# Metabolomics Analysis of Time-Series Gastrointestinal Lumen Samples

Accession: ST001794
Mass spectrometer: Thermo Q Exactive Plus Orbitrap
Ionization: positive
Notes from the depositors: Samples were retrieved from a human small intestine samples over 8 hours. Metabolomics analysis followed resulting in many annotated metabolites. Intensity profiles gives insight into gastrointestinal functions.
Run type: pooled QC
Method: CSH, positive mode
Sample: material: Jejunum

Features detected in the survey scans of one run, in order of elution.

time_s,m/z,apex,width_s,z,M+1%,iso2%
146,278.8944,2.4e5,16,-,-,-
146,354.3380,1.7e5,7,-,-,-
147,214.0349,5.0e5,9,-,-,-
147,214.1504,3.9e5,6,-,-,-
147,385.3804,3.6e5,4,1,29,-
147,626.4292,6.0e5,3,1,36,10
147,216.9237,1.9e5,26,-,-,-
147,196.1804,1.7e5,20,-,-,-
148,198.1787,1.7e5,2,-,-,-
148,270.2804,2.5e5,3,1,22,-
148,504.3915,2.1e5,3,-,-,-
149,214.1444,3.4e5,5,-,-,-
149,142.0043,2.9e5,24,-,-,-
149,187.0582,1.6e5,29,-,-,-
151,288.9232,6.5e5,16,-,-,-
151,393.3216,4.3e5,3,1,21,-
151,312.3638,3.6e5,3,1,25,-
151,220.9353,3.4e5,17,-,-,-
151,356.9108,2.7e5,16,-,-,-
152,403.2836,2.2e5,3,1,37,-
153,714.6089,5.2e5,2,1,41,15
153,683.5464,4.7e5,3,1,38,-
153,415.2381,2.2e5,3,1,25,-
153,483.2263,2.2e5,3,-,-,-
153,369.2417,1.9e5,3,-,-,-
153,413.2679,1.7e5,11,-,-,-
153,691.5323,5.8e5,3,1,34,11
153,331.2858,4.3e5,2,1,23,-
153,313.2750,3.4e5,3,1,20,-
153,690.5354,1.5e5,2,-,-,-
153,388.3435,1.5e5,4,-,-,-
154,259.1486,7.8e5,93,1,14,-
154,571.1594,1.7e5,3,-,-,-
154,213.2285,1.5e5,11,-,-,-
155,214.1473,5.7e5,24,-,-,-
155,435.1835,2.7e5,3,1,34,-
155,509.1884,2.5e5,3,1,31,-
155,503.1717,1.8e5,3,1,19,-
155,196.1810,1.8e5,9,-,-,-
155,373.2128,7.4e5,3,1,26,-
155,346.2755,5.5e5,2,1,20,-
155,441.2004,4.6e5,3,1,27,-
155,140.0688,1.8e5,3,-,-,-
155,431.1720,1.5e5,3,-,-,-
155,214.1164,1.5e5,7,-,-,-
156,682.3658,3.0e5,2,1,55,-
156,404.2965,2.2e5,3,1,34,-
156,367.1958,2.2e5,3,-,-,-
156,282.2804,2.0e5,5,-,-,-
156,510.3937,4.2e5,5,1,30,-
157,466.3311,7.9e5,4,1,27,-
157,430.3908,6.9e5,3,1,33,-
157,135.1021,5.3e5,12,-,-,-
157,188.0552,1.8e5,30,-,-,-
158,198.1777,2.4e5,4,-,-,-
158,456.3701,2.2e5,10,1,31,-
159,412.3437,2.5e5,11,-,-,-
159,439.3159,4.1e5,3,1,29,-
159,270.2804,2.3e5,4,-,-,-
159,214.0713,2.1e5,12,-,-,-
160,398.3760,1.5e5,2,1,21,-
160,399.3961,1.2e6,3,1,26,-
160,354.3380,9.5e5,3,1,26,-
160,376.3201,6.8e5,3,1,22,-
160,336.3275,5.5e5,3,1,26,-
160,356.9107,2.3e5,7,-,-,-
160,278.8944,2.1e5,7,-,-,-
160,441.4430,1.8e5,3,-,-,-
160,455.4590,1.7e5,3,1,19,-
161,226.9523,5.6e5,26,-,-,-
161,369.2417,4.1e5,3,1,16,-
161,695.3950,3.6e5,3,1,47,10
161,713.5145,1.6e5,2,-,-,-
161,674.4656,1.0e6,3,1,43,12
161,702.4972,1.0e6,3,1,43,16
161,331.2857,7.3e5,3,1,20,-
161,683.5462,5.6e5,2,1,44,-
161,691.5320,4.2e5,2,1,39,-
161,714.6094,4.1e5,2,1,49,-
161,313.2750,3.4e5,3,-,-,-
161,348.3123,3.0e5,3,1,30,-
161,415.2382,2.6e5,3,1,24,-
161,483.2260,2.5e5,3,1,26,-
161,400.3806,2.0e5,4,-,-,-
161,551.2137,1.9e5,3,-,-,-
161,341.3178,1.6e5,21,-,-,-
161,468.3469,1.6e5,4,-,-,-
162,142.0044,3.0e5,14,-,-,-
162,421.2553,2.3e5,4,1,33,-
162,413.2679,1.9e5,7,1,17,-
162,214.0336,5.4e5,10,-,-,-
162,716.5536,2.4e5,3,-,-,-
162,709.5619,2.0e5,3,1,51,-
163,717.5482,5.1e5,2,1,46,-
163,135.1021,5.1e5,7,-,-,-
163,741.6256,1.7e5,3,-,-,-
163,538.3888,3.8e5,4,1,34,-
163,577.2298,1.8e5,3,-,-,-
163,672.5285,1.8e5,3,-,-,-
164,509.2419,5.3e5,5,1,24,-
164,282.2804,2.0e5,5,-,-,-
164,822.7031,2.0e5,4,1,60,-
164,492.2953,2.0e5,3,1,40,-
164,196.1802,1.7e5,7,-,-,-
164,737.6131,1.2e6,3,-,-,-
164,140.0687,9.1e5,3,-,-,-
164,759.5375,8.2e5,4,1,41,18
164,765.6447,6.7e5,4,-,-,-
164,441.2540,6.6e5,5,1,26,-
164,1464.1395,5.3e5,3,1,79,32
164,797.5485,4.6e5,3,1,37,-
164,765.5465,3.6e5,4,1,38,-
164,1107.8457,3.4e5,4,1,67,-
164,247.2430,3.1e5,3,-,-,-
164,808.6878,2.7e5,4,1,48,-
164,283.2645,2.5e5,3,-,-,-
164,703.5707,2.5e5,2,1,20,-
164,628.5022,2.4e5,3,1,48,-
164,721.5822,2.2e5,3,1,69,-
164,1463.1397,2.2e5,3,-,-,-
164,402.3595,2.2e5,4,-,-,-
164,185.8875,1.6e5,3,-,-,-
165,395.2573,6.0e5,4,1,23,-
165,447.2713,4.2e5,4,1,28,-
165,349.2129,4.2e5,3,1,25,-
165,767.4782,2.5e5,3,1,53,-
165,699.4898,2.3e5,3,1,40,-
165,322.2751,2.0e5,4,-,-,-
165,178.1234,1.6e5,14,-,-,-
165,236.1685,6.0e5,4,-,-,-
165,758.5406,1.6e5,3,-,-,-
166,417.2002,3.6e5,4,-,-,-
166,584.4756,2.7e5,3,1,42,-
166,349.2752,3.0e5,4,-,-,-
166,547.1590,1.7e5,5,1,22,-
167,540.4490,3.4e5,3,1,37,-
167,411.1838,1.5e5,3,-,-,-
167,198.1785,1.9e5,2,-,-,-
167,460.2712,1.8e5,61,-,-,-
167,419.2784,1.1e6,4,1,27,-
167,442.3544,3.0e5,4,1,26,-
167,413.2678,2.4e5,7,-,-,-
168,496.4226,3.5e5,3,1,29,-
168,414.3229,3.3e5,6,-,-,-
168,288.9232,5.7e5,3,-,-,-
168,220.9352,2.6e5,4,-,-,-
168,187.0624,2.4e5,72,-,-,-
168,356.9106,2.4e5,3,-,-,-
168,216.9237,2.1e5,5,-,-,-
168,278.8944,1.9e5,3,-,-,-
168,435.2524,1.9e5,2,-,-,-
168,188.0550,1.7e5,6,-,-,-
169,226.9523,5.8e5,5,-,-,-
169,139.1235,6.7e5,23,-,-,-
169,358.3329,4.0e5,2,-,-,-
169,452.3964,3.6e5,3,1,28,-
170,343.3333,2.2e5,23,-,-,-
170,437.3470,2.1e5,6,-,-,-
170,523.1588,2.0e5,2,-,-,-
170,478.3910,1.9e5,6,1,41,-
170,455.1713,1.8e5,2,-,-,-
170,313.2751,1.6e5,3,-,-,-
170,585.2735,4.1e5,2,1,34,-
170,350.2554,2.7e5,19,1,10,-
170,387.1835,2.6e5,2,-,-,-
170,408.3702,2.5e5,3,-,-,-
170,319.1959,2.1e5,2,-,-,-
171,214.0748,4.0e5,42,-,-,-
171,509.2419,3.0e5,6,1,35,-
171,320.2575,2.9e5,5,-,-,-
171,214.0711,2.4e5,3,-,-,-
171,282.2804,2.2e5,5,-,-,-
171,779.6355,2.0e5,3,1,74,-
171,403.1556,2.0e5,2,-,-,-
171,247.2431,8.8e5,3,1,21,-
171,493.3266,8.0e5,2,1,26,-
171,236.1685,7.5e5,5,-,-,-
171,214.0348,5.8e5,4,-,-,-
171,759.5382,5.7e5,3,1,52,-
171,441.2538,5.6e5,4,1,29,-
171,437.2419,5.1e5,3,1,14,23
171,402.3595,5.0e5,5,-,-,-
171,675.4902,4.5e5,4,1,36,-
171,283.2644,2.9e5,3,-,-,-
171,781.5197,2.7e5,4,-,-,-
171,681.5072,2.6e5,2,1,29,-
171,1031.7846,2.1e5,2,1,80,-
171,336.2522,2.1e5,4,-,-,-
171,318.2418,2.0e5,4,-,-,-
171,185.8876,1.9e5,3,-,-,-
171,364.3435,1.7e5,3,-,-,-
171,497.3450,1.6e5,5,-,-,-
172,797.5485,7.6e5,3,1,52,-
172,471.3448,6.2e5,3,1,32,-
172,554.4221,5.8e5,2,2,62,-
172,1121.8422,4.6e5,3,1,71,-
172,732.5677,2.9e5,2,-,-,-
172,1107.8456,2.1e5,2,1,82,-
172,308.2959,1.9e5,2,-,-,-
172,210.1109,1.6e5,3,-,-,-
